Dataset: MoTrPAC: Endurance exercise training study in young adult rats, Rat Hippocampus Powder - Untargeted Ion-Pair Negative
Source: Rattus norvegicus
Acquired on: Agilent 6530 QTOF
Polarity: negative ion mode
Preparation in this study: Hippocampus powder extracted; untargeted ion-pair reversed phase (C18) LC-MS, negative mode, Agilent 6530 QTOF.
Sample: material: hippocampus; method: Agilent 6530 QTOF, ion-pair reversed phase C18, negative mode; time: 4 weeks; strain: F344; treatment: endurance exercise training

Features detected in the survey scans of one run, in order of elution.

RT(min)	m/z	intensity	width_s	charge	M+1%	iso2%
0.14	616.922	1.2e3	6	-	-	-
0.15	522.970	9.7e2	17	-	-	-
0.22	656.960	1.1e3	11	-	-	-
0.24	141.017	2.9e3	15	-	-	-
0.25	574.958	1.2e3	8	-	-	-
0.25	694.909	1.2e3	12	-	-	-
0.25	632.956	1.0e3	10	-	-	-
0.29	59.015	3.1e3	11	-	-	-
0.30	61.989	2.3e3	6	-	-	-
0.32	310.203	2.6e3	7	-	-	-
0.32	1062.020	2.2e3	8	-	-	-
0.32	1155.979	1.6e3	9	-	-	-
0.34	590.944	9.9e2	7	-	-	-
0.40	540.971	1.3e3	22	-	-	-
0.40	476.961	1.1e3	9	-	-	-
0.40	716.928	9.9e2	19	-	-	-
0.42	492.936	1.2e3	7	-	-	-
0.42	532.924	9.9e2	17	-	-	-
0.42	610.909	9.8e2	15	-	-	-
0.44	574.959	1.2e3	35	-	-	-
0.44	734.905	1.0e3	5	-	-	-
0.45	482.983	1.1e3	10	-	-	-
0.47	690.915	1.1e3	26	-	-	-
0.49	698.937	1.0e3	23	-	-	-
0.50	620.995	1.0e3	14	-	-	-
0.52	700.917	9.9e2	12	-	-	-
0.54	492.953	1.1e3	11	-	-	-
0.57	558.962	1.2e3	33	-	-	-
0.62	616.921	1.2e3	12	-	-	-
0.65	532.922	1.1e3	18	-	-	-
0.69	656.960	1.1e3	7	-	-	-
0.69	640.951	1.1e3	23	-	-	-
0.70	594.937	9.9e2	18	-	-	-
0.74	614.927	1.4e3	11	-	-	-
0.74	592.939	1.4e3	41	-	-	-
0.77	632.880	1.0e3	6	-	-	-
0.80	576.938	1.1e3	26	-	-	-
0.82	674.941	1.1e3	7	-	-	-
0.85	816.910	1.0e3	20	-	-	-
0.89	482.981	1.1e3	16	-	-	-
0.90	616.923	1.1e3	4	-	-	-
0.90	604.971	9.8e2	39	-	-	-
0.90	650.924	9.7e2	30	-	-	-
0.92	1037.933	2.1e3	19	1	46	-
0.92	656.956	1.3e3	8	-	-	-
0.94	552.882	1.3e3	31	-	-	-
0.94	532.917	1.2e3	8	-	-	-
0.95	463.015	1.3e3	8	-	-	-
0.95	510.936	1.2e3	7	-	-	-
0.95	694.913	1.0e3	25	-	-	-
1.05	667.008	4.0e3	5	-	-	-
1.05	1062.930	1.3e3	8	-	-	-
1.07	1132.920	4.6e3	10	-	-	-
1.08	1132.942	4.3e3	10	-	-	-
1.08	774.962	4.2e3	8	-	-	-
1.08	1050.940	4.1e3	8	-	-	-
1.08	968.934	3.6e3	9	-	-	-
1.08	970.927	2.6e3	12	-	-	-
1.08	1135.949	2.0e3	8	-	-	-
1.08	1012.912	1.9e3	7	-	-	-
1.10	496.987	3.8e3	7	-	-	-
1.10	1148.928	3.4e3	9	-	-	-
1.10	788.939	2.7e3	8	-	-	-
1.10	1109.009	2.0e3	8	-	-	-
1.10	1152.931	2.0e3	7	-	-	-
1.10	1070.915	1.5e3	6	-	-	-
1.12	944.001	4.4e3	8	-	-	-
1.12	1195.935	4.1e3	8	1	105	95
1.12	1080.921	4.1e3	10	2	68	-
1.12	1039.917	3.8e3	6	-	-	-
1.12	1146.946	3.5e3	9	-	-	-
1.12	1038.850	3.3e3	4	-	-	-
1.12	864.988	3.1e3	11	-	-	-
1.12	984.931	3.1e3	8	-	-	-
1.12	982.936	3.1e3	5	2	76	-
1.12	1124.854	2.9e3	4	-	-	-
1.12	1107.447	2.9e3	8	-	-	-
1.12	1130.412	2.8e3	5	-	-	-
1.12	934.940	2.6e3	8	-	-	-
1.12	1093.900	2.2e3	8	-	-	-
1.12	949.924	2.2e3	4	-	-	-
1.12	1040.418	2.0e3	4	-	-	-
1.12	1138.402	1.9e3	5	-	-	-
1.12	881.041	1.9e3	5	-	-	-
1.12	586.013	1.5e3	9	-	-	-
1.13	1146.883	4.7e3	5	-	-	-
1.13	1147.947	4.7e3	8	-	-	-
1.13	1172.418	4.6e3	4	-	-	-
1.13	1137.904	4.5e3	7	-	-	-
1.13	1064.941	4.4e3	4	-	-	-
1.13	1031.929	4.2e3	5	-	-	-
1.13	1131.417	4.1e3	8	2	143	-
1.13	1026.873	4.0e3	8	-	-	-
1.13	1098.941	4.0e3	8	-	-	-
1.13	1097.899	4.0e3	5	-	-	-
1.13	942.864	3.9e3	8	-	-	-
1.13	1115.437	3.8e3	8	2	116	-
1.13	1122.424	3.6e3	4	2	213	-
1.13	1041.911	3.4e3	7	-	-	-
1.13	1155.440	3.3e3	5	1	99	-
